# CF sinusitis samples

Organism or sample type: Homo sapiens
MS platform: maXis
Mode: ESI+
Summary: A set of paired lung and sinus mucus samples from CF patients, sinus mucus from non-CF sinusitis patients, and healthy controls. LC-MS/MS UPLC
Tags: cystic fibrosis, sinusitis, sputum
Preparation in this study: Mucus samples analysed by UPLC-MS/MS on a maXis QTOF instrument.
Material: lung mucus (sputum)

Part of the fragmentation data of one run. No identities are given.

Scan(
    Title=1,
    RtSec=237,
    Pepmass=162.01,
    mz=[88.95, 97.96, 98.46, 101.95, 106.96, 110.97, 115.97, 116.93, 120.94, 121.09, 121.54, 122.02, 124.98, 132.02, 133.98, 134.10, 134.46, 134.94, 135.11, 135.96, 136.95, 140.03, 142.99, 143.48, 145.95, 146.09, 154.96, 156.97],
    RelativeIntensity=[48, 100, 41, 42, 37, 40, 40, 39, 36, 39, 43, 45, 98, 34, 42, 54, 44, 46, 38, 48, 46, 47, 80, 43, 33, 38, 33, 55]
)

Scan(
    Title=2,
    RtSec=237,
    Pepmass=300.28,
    mz=[97.99, 107.96, 130.07, 134.07, 135.09, 140.15, 164.92, 171.12, 183.04, 186.92, 209.16, 210.41, 215.96, 216.99, 218.96, 223.94, 229.92, 233.90, 240.94, 246.93, 252.92, 258.89, 263.73, 264.24, 266.13, 266.94, 271.92, 282.99],
    RelativeIntensity=[42, 43, 93, 42, 56, 100, 45, 50, 42, 46, 84, 44, 44, 43, 44, 45, 49, 54, 53, 46, 43, 46, 91, 60, 43, 44, 52, 44]
)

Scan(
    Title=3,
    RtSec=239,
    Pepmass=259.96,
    mz=[106.96, 116.47, 124.98, 133.98, 134.98, 136.94, 140.96, 152.96, 158.97, 160.03, 172.96, 194.91, 199.92, 200.93, 200.95, 204.08, 209.43, 210.93, 216.93, 218.94, 219.95, 222.94, 230.94, 234.94, 236.95, 245.91, 249.98, 256.95],
    RelativeIntensity=[30, 31, 57, 30, 24, 24, 27, 25, 23, 28, 31, 40, 24, 100, 27, 23, 24, 27, 24, 51, 25, 23, 32, 46, 49, 34, 23, 23]
)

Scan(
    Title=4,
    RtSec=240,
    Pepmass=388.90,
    mz=[149.03, 169.18, 170.93, 186.10, 205.06, 225.99, 237.90, 239.89, 243.95, 255.87, 257.12, 270.42, 281.43, 288.48, 292.12, 294.90, 297.90, 299.90, 306.93, 307.91, 309.42, 316.86, 336.18, 341.87, 344.94, 346.87, 349.12, 389.26],
    RelativeIntensity=[58, 46, 46, 47, 46, 44, 43, 43, 43, 51, 44, 49, 52, 46, 45, 74, 51, 49, 51, 46, 47, 46, 56, 47, 51, 50, 52, 100]
)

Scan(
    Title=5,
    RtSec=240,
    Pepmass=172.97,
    mz=[97.96, 110.98, 115.97, 116.93, 116.97, 118.94, 123.11, 124.97, 125.98, 128.98, 132.01, 133.98, 134.48, 134.94, 134.99, 138.95, 138.98, 140.95, 142.99, 143.07, 143.49, 144.99, 145.95, 150.02, 152.96, 154.95, 156.96, 168.97],
    RelativeIntensity=[28, 24, 34, 41, 45, 26, 23, 47, 25, 27, 43, 100, 34, 62, 35, 59, 27, 30, 32, 30, 38, 24, 27, 28, 42, 30, 71, 38]
)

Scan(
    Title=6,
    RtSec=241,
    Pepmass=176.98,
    mz=[90.98, 104.94, 112.94, 116.00, 120.95, 122.95, 127.94, 132.05, 133.11, 134.94, 134.96, 135.98, 136.93, 138.95, 139.95, 140.96, 145.08, 154.99, 156.96, 157.96, 158.97, 167.01, 168.97, 170.96, 171.98, 173.01, 174.97, 176.98],
    RelativeIntensity=[44, 50, 44, 53, 79, 52, 52, 9, 31, 100, 14, 62, 49, 50, 44, 49, 39, 43, 80, 56, 50, 45, 36, 52, 47, 66, 79, 37]
)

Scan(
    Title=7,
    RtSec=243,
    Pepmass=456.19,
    mz=[125.08, 284.87, 289.63, 304.86, 314.09, 321.16, 328.27, 331.40, 334.91, 350.12, 350.87, 357.86, 368.88, 377.67, 378.17, 381.32, 382.67, 383.66, 391.35, 396.87, 399.37, 406.65, 407.16, 408.66, 417.84, 426.67, 447.18, 456.20],
    RelativeIntensity=[54, 47, 39, 41, 41, 45, 40, 42, 40, 43, 42, 44, 40, 74, 43, 40, 39, 100, 40, 45, 46, 95, 61, 37, 39, 44, 41, 60]
)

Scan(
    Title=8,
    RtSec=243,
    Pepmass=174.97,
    mz=[97.96, 97.99, 116.93, 119.90, 120.94, 122.95, 124.98, 126.99, 127.01, 128.95, 133.03, 133.98, 134.48, 134.94, 138.95, 139.17, 139.96, 142.99, 150.95, 152.95, 153.46, 154.95, 156.96, 157.96, 158.97, 170.96, 174.97, 175.11],
    RelativeIntensity=[24, 25, 17, 22, 29, 22, 28, 23, 26, 17, 6, 25, 25, 22, 23, 9, 27, 23, 13, 25, 32, 22, 100, 23, 32, 29, 41, 10]
)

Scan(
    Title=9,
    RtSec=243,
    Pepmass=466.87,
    mz=[145.74, 180.11, 199.94, 217.12, 255.88, 264.88, 265.39, 274.63, 274.89, 290.90, 297.24, 308.93, 310.23, 310.88, 321.88, 331.69, 332.87, 340.14, 341.94, 343.87, 352.88, 370.89, 383.19, 385.24, 392.83, 412.71, 417.85, 420.52],
    RelativeIntensity=[36, 28, 29, 29, 30, 34, 36, 31, 41, 36, 28, 33, 34, 30, 28, 30, 30, 29, 31, 29, 55, 100, 31, 31, 28, 34, 38, 35]
)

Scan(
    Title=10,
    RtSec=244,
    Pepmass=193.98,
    mz=[92.98, 100.99, 105.95, 105.98, 110.98, 116.93, 121.03, 134.94, 135.54, 136.05, 138.93, 138.97, 150.95, 152.95, 156.96, 159.95, 170.97, 171.22, 176.91, 176.98, 185.96],
    RelativeIntensity=[57, 37, 43, 17, 36, 100, 55, 45, 50, 41, 52, 42, 32, 91, 51, 63, 30, 12, 50, 48, 48]
)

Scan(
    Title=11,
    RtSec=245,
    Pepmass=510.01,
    mz=[129.11, 133.09, 151.98, 159.09, 159.11, 162.06, 176.10, 333.65, 349.83, 373.20, 386.18, 387.22, 388.89, 390.88, 402.43, 406.90, 407.87, 408.79, 409.37, 420.00, 421.53, 422.41, 427.85, 438.68, 450.98, 459.81, 475.84, 486.20],
    RelativeIntensity=[50, 38, 42, 41, 100, 45, 45, 37, 35, 39, 44, 40, 55, 39, 39, 37, 45, 34, 47, 39, 34, 40, 39, 45, 48, 42, 35, 55]
)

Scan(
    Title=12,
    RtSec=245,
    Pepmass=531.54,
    mz=[136.08, 157.10, 173.06, 173.09, 225.12, 257.17, 272.16, 295.69, 301.41, 342.72, 368.48, 379.86, 381.73, 395.76, 402.85, 405.74, 417.18, 420.24, 425.19, 428.98, 434.24, 459.79, 477.26, 477.75, 478.25, 486.29, 489.84, 503.78],
    RelativeIntensity=[100, 41, 47, 50, 44, 43, 42, 46, 41, 41, 41, 54, 42, 50, 47, 41, 66, 43, 41, 47, 47, 44, 42, 48, 42, 41, 41, 42]
)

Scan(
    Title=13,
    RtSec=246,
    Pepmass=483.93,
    mz=[120.08, 124.08, 144.08, 146.09, 155.60, 166.09, 177.11, 188.11, 215.14, 221.13, 257.06, 304.37, 306.16, 312.85, 320.40, 320.67, 329.99, 330.93, 357.89, 363.84, 369.56, 372.39, 389.86, 403.40, 422.95, 437.24, 483.71, 484.28],
    RelativeIntensity=[48, 53, 100, 52, 45, 90, 43, 52, 47, 50, 49, 52, 47, 44, 52, 48, 53, 54, 55, 48, 48, 45, 45, 52, 45, 45, 45, 49]
)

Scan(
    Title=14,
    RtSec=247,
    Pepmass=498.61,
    mz=[133.09, 144.07, 156.08, 159.09, 188.10, 206.44, 212.63, 218.10, 254.16, 322.19, 329.96, 350.61, 351.35, 354.89, 375.84, 379.02, 390.90, 396.84, 403.24, 420.24, 420.82, 420.93, 428.10, 433.85, 436.87, 457.83, 482.73, 498.60],
    RelativeIntensity=[50, 51, 32, 34, 100, 36, 30, 41, 30, 30, 36, 32, 30, 35, 32, 36, 31, 48, 32, 32, 40, 41, 41, 34, 32, 35, 34, 68]
)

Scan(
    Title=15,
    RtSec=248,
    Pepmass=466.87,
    mz=[120.10, 176.09, 197.12, 214.92, 260.10, 265.89, 270.62, 275.06, 282.92, 309.10, 314.85, 320.83, 323.12, 329.90, 336.89, 337.85, 338.89, 347.89, 349.35, 358.48, 362.86, 370.64, 370.88, 376.41, 380.84, 386.86, 400.67, 439.18],
    RelativeIntensity=[42, 41, 41, 47, 42, 43, 50, 46, 42, 45, 100, 38, 49, 53, 35, 38, 35, 42, 48, 52, 42, 42, 56, 45, 42, 37, 36, 49]
)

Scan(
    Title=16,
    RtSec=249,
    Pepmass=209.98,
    mz=[88.95, 97.96, 98.46, 106.96, 113.94, 115.97, 118.94, 122.95, 124.01, 124.97, 133.98, 136.94, 138.96, 139.00, 140.96, 142.98, 152.96, 158.97, 161.96, 164.04, 170.97, 172.97, 174.99, 175.98, 176.94, 176.98, 194.99, 203.96],
    RelativeIntensity=[30, 27, 22, 22, 25, 35, 22, 32, 23, 45, 100, 24, 40, 25, 88, 24, 26, 90, 27, 22, 24, 23, 22, 23, 25, 32, 30, 24]
)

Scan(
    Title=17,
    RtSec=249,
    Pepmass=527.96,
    mz=[107.97, 110.08, 133.09, 144.58, 157.08, 166.09, 167.09, 177.12, 187.11, 188.10, 199.09, 210.12, 242.67, 276.16, 320.68, 343.12, 376.18, 380.86, 383.37, 418.34, 436.81, 449.56, 449.83, 470.50, 481.15, 507.81, 527.96, 528.29],
    RelativeIntensity=[40, 42, 69, 86, 51, 46, 49, 39, 43, 44, 44, 71, 39, 41, 53, 42, 46, 56, 45, 41, 44, 39, 42, 62, 44, 92, 100, 60]
)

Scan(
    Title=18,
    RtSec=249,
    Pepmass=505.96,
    mz=[102.07, 124.08, 146.09, 155.10, 187.11, 199.13, 204.64, 217.08, 239.66, 302.92, 311.99, 323.24, 358.89, 370.15, 374.51, 388.90, 395.52, 408.84, 412.54, 414.87, 419.24, 420.34, 421.33, 437.85, 443.38, 448.82, 457.36, 506.17],
    RelativeIntensity=[52, 55, 55, 71, 47, 58, 46, 49, 75, 55, 49, 71, 57, 46, 60, 100, 52, 52, 50, 65, 55, 50, 50, 56, 66, 50, 61, 49]
)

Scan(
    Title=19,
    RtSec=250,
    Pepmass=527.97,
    mz=[102.07, 124.08, 133.09, 144.08, 144.58, 166.09, 166.59, 177.11, 191.76, 325.16, 342.90, 360.82, 397.38, 415.81, 420.86, 432.32, 440.50, 460.33, 475.30, 488.88, 491.32, 508.81, 516.27, 525.57, 525.94, 526.20, 527.96, 528.30],
    RelativeIntensity=[45, 44, 60, 95, 51, 100, 44, 51, 54, 43, 48, 44, 44, 51, 46, 43, 45, 50, 47, 52, 50, 46, 43, 58, 49, 56, 71, 52]
)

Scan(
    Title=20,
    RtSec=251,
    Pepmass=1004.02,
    mz=[124.11, 162.06, 190.06, 191.06, 201.13, 204.09, 217.09, 217.14, 223.11, 245.14, 440.17, 529.29, 547.55, 727.78, 740.87, 764.99, 775.41, 790.12, 796.91, 831.67, 836.71, 850.15, 872.73, 875.79, 914.22, 944.00, 945.00, 945.03],
    RelativeIntensity=[24, 30, 22, 28, 24, 25, 27, 47, 22, 48, 25, 22, 31, 27, 30, 38, 28, 23, 22, 34, 23, 25, 31, 22, 32, 100, 31, 37]
)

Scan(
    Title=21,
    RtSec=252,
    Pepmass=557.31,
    mz=[129.10, 133.09, 140.12, 144.07, 147.54, 167.10, 184.44, 188.10, 188.61, 192.43, 210.12, 221.12, 221.45, 254.14, 417.84, 436.84, 437.60, 438.35, 441.24, 465.41, 467.29, 474.86, 483.84, 496.83, 498.50, 511.01, 538.70, 557.32],
    RelativeIntensity=[55, 81, 52, 53, 59, 49, 52, 94, 62, 49, 100, 66, 56, 50, 50, 48, 55, 49, 48, 48, 54, 54, 59, 49, 55, 53, 55, 55]
)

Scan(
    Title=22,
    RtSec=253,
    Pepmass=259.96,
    mz=[97.99, 101.95, 115.97, 124.97, 133.98, 134.96, 144.00, 153.45, 159.03, 173.93, 182.91, 190.42, 198.92, 199.92, 200.93, 205.15, 205.43, 212.92, 216.94, 218.94, 234.94, 236.95, 237.94, 248.95, 254.95, 254.97, 255.96, 256.87],
    RelativeIntensity=[23, 27, 23, 30, 25, 23, 29, 24, 22, 27, 26, 29, 22, 22, 100, 23, 22, 26, 35, 41, 22, 96, 36, 27, 24, 23, 28, 23]
)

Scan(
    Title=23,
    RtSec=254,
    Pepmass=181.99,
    mz=[97.97, 101.95, 102.95, 116.93, 118.94, 120.92, 120.95, 122.03, 122.95, 130.97, 133.98, 134.94, 135.90, 135.95, 137.94, 137.97, 138.95, 140.96, 142.98, 143.99, 150.96, 152.07, 152.95, 152.99, 156.97, 163.96, 170.97, 179.06],
    RelativeIntensity=[40, 62, 42, 83, 62, 37, 38, 57, 41, 36, 39, 67, 44, 43, 32, 46, 38, 100, 51, 38, 51, 35, 41, 41, 47, 47, 31, 39]
)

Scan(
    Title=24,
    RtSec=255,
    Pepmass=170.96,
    mz=[80.07, 88.96, 97.96, 97.99, 104.93, 114.52, 115.97, 116.10, 116.93, 118.93, 124.98, 126.32, 130.08, 132.96, 133.98, 134.94, 135.03, 136.94, 138.96, 140.96, 148.39, 152.29, 154.95, 170.97],
    RelativeIntensity=[14, 17, 12, 13, 16, 15, 17, 5, 100, 16, 21, 8, 5, 7, 22, 30, 4, 8, 10, 15, 9, 4, 18, 14]
)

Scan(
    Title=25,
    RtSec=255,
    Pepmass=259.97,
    mz=[115.97, 124.98, 127.94, 133.98, 142.98, 159.96, 169.98, 180.95, 181.93, 195.97, 198.92, 200.93, 201.94, 208.44, 209.96, 214.95, 216.94, 218.93, 222.94, 223.93, 224.93, 232.93, 234.95, 236.95, 237.96, 239.93, 254.96, 255.96],
    RelativeIntensity=[27, 25, 22, 38, 32, 26, 23, 25, 25, 26, 28, 71, 24, 24, 25, 36, 29, 54, 27, 25, 26, 25, 37, 100, 43, 27, 35, 34]
)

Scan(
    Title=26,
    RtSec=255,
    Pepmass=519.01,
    mz=[115.01, 163.04, 228.06, 244.16, 271.93, 272.43, 279.17, 339.74, 366.81, 386.87, 390.22, 397.90, 404.50, 418.62, 425.76, 426.16, 429.88, 434.34, 434.87, 442.60, 447.19, 450.86, 451.49, 459.81, 470.85, 480.48, 498.99, 507.51],
    RelativeIntensity=[49, 51, 41, 38, 40, 36, 37, 36, 40, 37, 42, 46, 47, 48, 37, 46, 42, 46, 37, 38, 41, 36, 56, 41, 40, 45, 60, 100]
)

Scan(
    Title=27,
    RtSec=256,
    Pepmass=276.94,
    mz=[116.93, 119.09, 134.94, 152.96, 162.94, 170.96, 177.92, 190.96, 191.90, 192.94, 194.90, 204.98, 207.05, 210.92, 213.93, 216.95, 221.93, 228.92, 230.93, 232.07, 232.74, 232.94, 233.95, 234.95, 235.95, 238.41, 241.01, 254.41],
    RelativeIntensity=[54, 40, 94, 38, 59, 29, 29, 42, 31, 42, 29, 29, 31, 34, 64, 34, 31, 39, 29, 30, 31, 35, 37, 100, 32, 39, 30, 33]
)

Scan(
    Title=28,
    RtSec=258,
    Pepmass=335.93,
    mz=[90.02, 101.96, 176.04, 186.91, 188.97, 201.94, 202.95, 204.93, 222.89, 234.93, 240.87, 245.87, 251.04, 258.88, 260.90, 260.93, 262.55, 269.90, 272.89, 276.89, 278.90, 285.11, 286.90, 294.90, 306.90, 308.91, 312.92, 336.17],
    RelativeIntensity=[40, 32, 29, 36, 28, 35, 31, 35, 34, 30, 33, 33, 40, 100, 29, 38, 29, 33, 52, 71, 44, 29, 28, 55, 36, 31, 33, 33]
)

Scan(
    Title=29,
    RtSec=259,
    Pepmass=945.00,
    mz=[141.11, 168.06, 201.12, 230.11, 233.12, 309.12, 334.55, 358.21, 528.20, 598.84, 655.01, 733.72, 743.67, 761.18, 773.17, 792.74, 794.63, 795.09, 796.64, 829.50, 835.67, 836.70, 854.64, 868.07, 876.28, 885.89, 905.51, 945.00],
    RelativeIntensity=[46, 33, 50, 40, 50, 38, 33, 31, 41, 37, 28, 36, 29, 24, 40, 46, 58, 44, 28, 60, 38, 33, 36, 35, 58, 43, 29, 100]
)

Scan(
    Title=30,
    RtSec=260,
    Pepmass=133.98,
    mz=[83.94, 88.95, 93.07, 97.96, 97.99, 105.08, 106.96, 107.96, 115.97, 116.93, 116.97, 120.94, 121.04, 121.09, 121.41, 121.76, 124.97, 125.97, 132.08, 133.98],
    RelativeIntensity=[36, 30, 24, 24, 29, 17, 31, 20, 67, 100, 27, 23, 18, 31, 17, 9, 31, 27, 26, 19]
)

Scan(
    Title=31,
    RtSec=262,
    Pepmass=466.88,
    mz=[197.11, 280.05, 289.88, 314.85, 328.40, 329.89, 334.86, 335.86, 336.91, 339.20, 346.85, 350.87, 351.16, 353.89, 358.21, 362.40, 368.89, 369.89, 370.89, 374.87, 380.63, 382.87, 389.04, 410.87, 413.18, 417.84, 428.85, 446.85],
    RelativeIntensity=[45, 44, 37, 38, 51, 100, 76, 41, 42, 50, 46, 50, 42, 43, 40, 51, 43, 46, 65, 45, 38, 38, 40, 43, 60, 42, 65, 38]
)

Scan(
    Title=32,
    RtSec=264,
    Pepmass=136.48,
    mz=[91.06, 97.96, 97.99, 98.05, 105.93, 106.07, 106.96, 107.49, 107.98, 115.97, 116.93, 116.97, 117.93, 118.93, 120.08, 120.94, 121.09, 122.10, 124.97, 125.14, 125.48, 128.99, 133.98, 134.24, 134.94, 136.11],
    RelativeIntensity=[25, 24, 23, 8, 12, 25, 25, 11, 5, 38, 44, 24, 21, 26, 26, 19, 32, 21, 29, 7, 26, 25, 100, 5, 57, 25]
)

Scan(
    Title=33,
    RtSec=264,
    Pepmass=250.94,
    mz=[97.99, 118.01, 134.94, 140.91, 147.92, 154.94, 154.96, 158.02, 165.43, 169.92, 173.93, 175.93, 178.93, 183.44, 187.92, 191.95, 199.93, 200.95, 201.94, 204.92, 209.96, 216.93, 220.94, 230.93, 234.94, 239.42, 250.94, 251.04],
    RelativeIntensity=[25, 23, 23, 24, 26, 22, 23, 23, 24, 26, 24, 28, 25, 27, 22, 45, 23, 27, 26, 23, 51, 38, 29, 25, 100, 25, 23, 25]
)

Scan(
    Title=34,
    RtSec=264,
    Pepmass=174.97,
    mz=[97.96, 101.95, 106.96, 116.93, 117.93, 119.02, 120.94, 120.95, 122.95, 124.98, 128.44, 133.98, 134.94, 138.45, 138.95, 140.96, 142.98, 148.96, 152.95, 156.96, 158.97, 161.09, 167.09, 168.92, 168.97, 171.97, 172.95, 174.97],
    RelativeIntensity=[34, 27, 25, 23, 27, 22, 18, 61, 30, 34, 24, 55, 100, 27, 47, 40, 22, 25, 45, 65, 34, 20, 23, 19, 24, 29, 24, 50]
)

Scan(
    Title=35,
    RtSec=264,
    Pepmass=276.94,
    mz=[101.98, 111.10, 117.94, 134.95, 140.96, 149.01, 152.95, 163.91, 185.37, 185.91, 190.42, 192.90, 192.95, 193.91, 195.40, 195.91, 198.93, 200.91, 203.92, 206.90, 212.92, 216.94, 223.93, 230.93, 234.95, 236.95, 248.95, 254.94],
    RelativeIntensity=[30, 31, 33, 29, 29, 30, 96, 30, 35, 30, 30, 32, 29, 31, 28, 29, 28, 30, 32, 34, 100, 52, 28, 37, 28, 34, 28, 34]
)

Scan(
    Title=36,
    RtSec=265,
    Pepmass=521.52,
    mz=[111.05, 197.12, 244.10, 255.09, 307.18, 361.16, 368.47, 385.51, 389.81, 403.86, 414.87, 415.31, 421.22, 441.84, 442.49, 446.37, 447.97, 451.50, 461.00, 461.40, 467.93, 471.07, 473.36, 478.82, 482.80, 490.71, 498.51, 507.51],
    RelativeIntensity=[43, 37, 32, 35, 41, 44, 35, 30, 30, 35, 31, 40, 31, 36, 40, 36, 33, 83, 37, 34, 39, 34, 31, 32, 43, 38, 58, 100]
)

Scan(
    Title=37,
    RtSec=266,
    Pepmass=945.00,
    mz=[167.03, 219.10, 227.18, 356.22, 384.15, 387.82, 460.28, 487.86, 497.21, 705.77, 759.21, 781.43, 785.15, 788.12, 810.68, 831.24, 837.58, 838.70, 846.26, 848.16, 850.12, 868.58, 889.30, 922.03, 944.84, 944.99, 945.07, 945.12],
    RelativeIntensity=[75, 43, 54, 45, 51, 30, 62, 57, 51, 60, 30, 71, 56, 49, 85, 32, 61, 67, 60, 62, 52, 45, 52, 36, 58, 100, 33, 36]
)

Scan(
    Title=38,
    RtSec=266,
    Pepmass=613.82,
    mz=[102.06, 118.97, 136.08, 199.18, 217.08, 229.16, 242.15, 245.08, 267.14, 395.70, 407.75, 409.21, 417.72, 418.74, 457.97, 487.86, 493.77, 501.27, 519.90, 533.64, 533.77, 551.32, 552.29, 553.29, 561.78, 566.78, 571.81, 577.16],
    RelativeIntensity=[73, 53, 56, 47, 46, 50, 54, 71, 60, 52, 49, 61, 100, 63, 47, 62, 47, 64, 47, 48, 73, 69, 47, 49, 67, 58, 56, 61]
)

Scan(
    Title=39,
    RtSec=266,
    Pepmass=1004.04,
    mz=[107.96, 167.03, 168.07, 217.08, 245.08, 259.02, 314.13, 397.22, 451.28, 466.79, 479.69, 543.24, 652.80, 656.38, 775.94, 779.43, 808.96, 834.61, 863.12, 877.66, 914.61, 922.01, 928.31, 940.11, 944.00, 945.06, 992.89, 1000.43],
    RelativeIntensity=[33, 33, 25, 25, 22, 31, 21, 33, 21, 33, 20, 32, 32, 19, 27, 20, 28, 22, 40, 28, 37, 30, 22, 35, 100, 24, 27, 41]
)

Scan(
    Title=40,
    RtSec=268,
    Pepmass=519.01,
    mz=[294.93, 330.48, 350.87, 368.48, 374.32, 374.88, 391.84, 392.83, 395.48, 398.20, 401.85, 401.90, 402.35, 404.48, 407.89, 408.81, 423.80, 423.84, 426.85, 445.48, 446.86, 451.46, 454.96, 459.29, 460.88, 464.88, 498.20, 519.29],
    RelativeIntensity=[40, 100, 39, 42, 49, 36, 40, 39, 36, 37, 44, 61, 52, 54, 58, 36, 58, 51, 64, 61, 43, 45, 38, 38, 37, 48, 46, 39]
)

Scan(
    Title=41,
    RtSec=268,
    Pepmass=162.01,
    mz=[88.96, 97.96, 97.99, 104.01, 105.03, 106.96, 107.05, 108.05, 115.05, 115.97, 116.94, 118.58, 119.96, 124.98, 131.48, 132.06, 133.98, 134.48, 134.94, 135.11, 136.95, 138.95, 140.03, 142.98, 143.50, 152.95, 156.96, 158.97],
    RelativeIntensity=[32, 31, 25, 31, 22, 100, 81, 24, 29, 32, 54, 11, 24, 25, 32, 32, 32, 24, 53, 32, 55, 23, 20, 49, 16, 21, 30, 15]
)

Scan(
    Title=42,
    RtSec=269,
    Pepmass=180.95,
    mz=[105.00, 109.06, 116.93, 118.96, 120.95, 122.02, 122.95, 123.95, 134.94, 139.46, 140.96, 141.02, 141.36, 142.96, 147.04, 147.16, 148.09, 149.01, 156.98, 158.97, 164.88, 174.97, 176.98, 177.98, 178.90],
    RelativeIntensity=[15, 19, 33, 29, 30, 32, 65, 24, 61, 38, 46, 34, 10, 30, 8, 14, 20, 33, 24, 28, 24, 26, 100, 12, 29]
)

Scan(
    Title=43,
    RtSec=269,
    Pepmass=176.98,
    mz=[89.00, 97.96, 100.96, 101.95, 107.98, 116.00, 116.93, 116.99, 119.96, 120.95, 122.95, 126.94, 131.57, 134.94, 136.94, 138.95, 139.95, 140.96, 143.97, 145.07, 151.95, 154.99, 156.96, 157.12, 157.97, 158.97, 174.98, 176.98],
    RelativeIntensity=[35, 45, 32, 85, 42, 42, 40, 39, 39, 76, 88, 41, 45, 71, 44, 41, 50, 40, 30, 33, 48, 47, 88, 37, 84, 32, 100, 54]
)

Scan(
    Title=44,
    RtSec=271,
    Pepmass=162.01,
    mz=[88.95, 89.45, 97.96, 101.95, 106.96, 107.05, 115.05, 115.97, 116.93, 116.97, 119.96, 121.74, 122.02, 122.95, 124.97, 133.98, 134.94, 135.10, 136.94, 138.95, 140.03, 142.98, 145.08, 145.95, 146.08, 148.95, 152.96, 156.96],
    RelativeIntensity=[30, 26, 31, 20, 27, 44, 22, 100, 27, 21, 30, 22, 28, 29, 35, 31, 29, 33, 22, 30, 25, 25, 29, 32, 24, 28, 23, 22]
)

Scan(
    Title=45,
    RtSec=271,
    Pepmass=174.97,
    mz=[70.35, 88.95, 97.96, 107.02, 107.92, 116.93, 120.94, 122.95, 124.98, 127.94, 128.07, 133.98, 134.94, 135.95, 138.95, 138.97, 140.96, 143.49, 143.98, 145.00, 152.95, 153.51, 156.64, 156.97, 157.97, 158.97, 165.02, 174.97],
    RelativeIntensity=[26, 29, 32, 22, 23, 47, 24, 19, 24, 19, 21, 27, 25, 30, 100, 31, 26, 37, 28, 27, 40, 25, 16, 54, 23, 23, 18, 46]
)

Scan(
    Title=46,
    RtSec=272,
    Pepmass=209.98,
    mz=[97.96, 105.00, 106.96, 120.95, 122.95, 124.98, 128.98, 132.90, 133.98, 134.94, 136.95, 140.96, 142.98, 143.95, 150.96, 152.95, 154.96, 158.97, 160.98, 168.96, 170.96, 171.46, 172.97, 176.98, 177.98, 186.93, 194.91, 201.06],
    RelativeIntensity=[24, 24, 22, 25, 89, 30, 28, 26, 68, 25, 25, 35, 100, 27, 22, 27, 32, 67, 22, 26, 49, 27, 29, 37, 28, 40, 46, 30]
)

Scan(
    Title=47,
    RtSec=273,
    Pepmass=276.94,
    mz=[116.93, 120.00, 120.03, 134.94, 156.97, 165.42, 179.98, 180.95, 190.96, 194.91, 197.01, 200.95, 204.91, 210.40, 212.92, 214.91, 215.95, 217.13, 218.95, 219.94, 220.94, 222.93, 229.92, 234.95, 236.95, 238.93, 239.93, 266.95],
    RelativeIntensity=[78, 50, 43, 76, 52, 42, 43, 100, 44, 47, 45, 43, 40, 46, 83, 54, 44, 43, 63, 47, 50, 50, 43, 86, 55, 55, 50, 41]
)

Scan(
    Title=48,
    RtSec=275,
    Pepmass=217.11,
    mz=[97.99, 119.09, 130.95, 131.97, 134.94, 147.92, 152.95, 156.92, 165.94, 167.58, 168.92, 171.97, 173.92, 173.94, 174.97, 175.46, 176.93, 180.90, 183.15, 184.97, 187.23, 191.94, 192.94, 192.98, 193.96, 200.00, 200.95, 217.11],
    RelativeIntensity=[77, 37, 52, 33, 38, 51, 57, 37, 50, 56, 40, 38, 41, 63, 60, 42, 37, 34, 31, 56, 38, 49, 54, 36, 49, 100, 49, 44]
)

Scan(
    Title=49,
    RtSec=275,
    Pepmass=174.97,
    mz=[86.46, 90.98, 101.96, 103.46, 116.47, 116.93, 117.93, 122.95, 124.98, 126.95, 127.01, 127.94, 132.90, 133.01, 133.98, 135.95, 135.98, 136.95, 138.95, 140.96, 146.97, 152.95, 153.02, 156.97, 158.96, 161.96, 172.98, 174.97],
    RelativeIntensity=[28, 19, 24, 22, 22, 28, 22, 20, 25, 27, 24, 20, 24, 24, 29, 23, 24, 27, 41, 48, 20, 22, 21, 48, 20, 25, 23, 100]
)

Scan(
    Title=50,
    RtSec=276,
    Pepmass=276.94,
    mz=[101.95, 134.94, 140.97, 152.95, 162.93, 170.97, 180.95, 182.90, 187.08, 187.92, 198.93, 198.97, 200.91, 212.94, 214.01, 216.94, 217.97, 223.93, 234.95, 235.96, 239.94, 248.95, 254.43, 260.00, 260.91, 261.94, 265.90, 271.93],
    RelativeIntensity=[66, 100, 29, 31, 36, 29, 38, 29, 28, 29, 54, 32, 30, 29, 30, 29, 31, 27, 36, 30, 30, 29, 32, 29, 28, 32, 34, 33]
)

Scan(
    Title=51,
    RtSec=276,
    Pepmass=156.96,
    mz=[97.96, 98.98, 106.96, 107.96, 109.00, 115.97, 116.47, 120.02, 122.95, 124.98, 133.98, 134.00, 134.49, 134.94, 134.98, 136.49, 138.09, 138.93, 138.96, 140.96, 142.99, 143.48, 146.98, 148.95, 149.02, 151.99, 152.96, 156.94],
    RelativeIntensity=[29, 25, 34, 44, 28, 89, 36, 33, 29, 88, 100, 34, 28, 52, 48, 32, 23, 37, 27, 33, 34, 51, 53, 21, 49, 41, 25, 49]
)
